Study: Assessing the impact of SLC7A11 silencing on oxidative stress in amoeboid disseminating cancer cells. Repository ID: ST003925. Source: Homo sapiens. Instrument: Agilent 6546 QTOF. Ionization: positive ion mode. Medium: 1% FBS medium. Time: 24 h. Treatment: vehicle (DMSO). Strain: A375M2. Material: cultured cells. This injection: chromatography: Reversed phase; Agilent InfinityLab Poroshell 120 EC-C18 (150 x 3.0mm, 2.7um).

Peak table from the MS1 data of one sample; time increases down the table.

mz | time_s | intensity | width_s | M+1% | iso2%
870.261 | 612 | 9.3e3 | 7 | - | -
840.840 | 612 | 8.0e3 | 9 | 125 | -
776.314 | 612 | 7.8e3 | 8 | - | -
776.469 | 612 | 7.8e3 | 8 | - | -
776.239 | 612 | 7.2e3 | 6 | - | -
792.787 | 612 | 6.7e3 | 5 | - | -
841.001 | 612 | 6.7e3 | 11 | - | -
917.185 | 612 | 6.6e3 | 4 | - | -
264.045 | 612 | 6.3e3 | 13 | - | -
1087.583 | 612 | 6.0e3 | 8 | - | -
966.179 | 612 | 5.9e3 | 10 | 241 | -
1008.804 | 612 | 5.6e3 | 7 | 66 | -
1009.005 | 612 | 5.4e3 | 8 | - | -
372.150 | 613 | 2.2e4 | 5 | 22 | -
840.923 | 613 | 1.0e4 | 8 | - | -
1087.215 | 613 | 8.4e3 | 5 | - | -
917.278 | 613 | 7.7e3 | 7 | - | -
791.337 | 613 | 7.5e3 | 6 | - | -
1121.115 | 613 | 7.4e3 | 6 | - | -
1120.895 | 613 | 7.4e3 | 6 | - | -
841.254 | 613 | 6.9e3 | 4 | - | -
917.547 | 613 | 6.7e3 | 5 | - | -
1009.206 | 613 | 6.5e3 | 7 | - | -
917.459 | 613 | 6.3e3 | 9 | - | -
1008.904 | 613 | 6.1e3 | 10 | - | -
840.754 | 613 | 5.9e3 | 5 | 126 | -
917.640 | 613 | 5.8e3 | 6 | - | -
721.152 | 613 | 5.4e3 | 5 | - | -
295.094 | 614 | 3.2e4 | 6 | 16 | -
112.111 | 614 | 2.4e4 | 6 | - | -
183.148 | 614 | 2.0e4 | 5 | - | -
493.037 | 614 | 2.0e4 | 7 | - | -
158.116 | 614 | 1.8e4 | 6 | - | -
141.101 | 614 | 1.4e4 | 6 | - | -
551.235 | 614 | 1.3e4 | 4 | - | -
110.974 | 614 | 1.0e4 | 6 | - | -
281.134 | 614 | 8.9e3 | 12 | - | -
455.080 | 614 | 8.9e3 | 5 | - | -
647.018 | 614 | 8.7e3 | 5 | - | -
341.099 | 614 | 8.5e3 | 5 | - | -
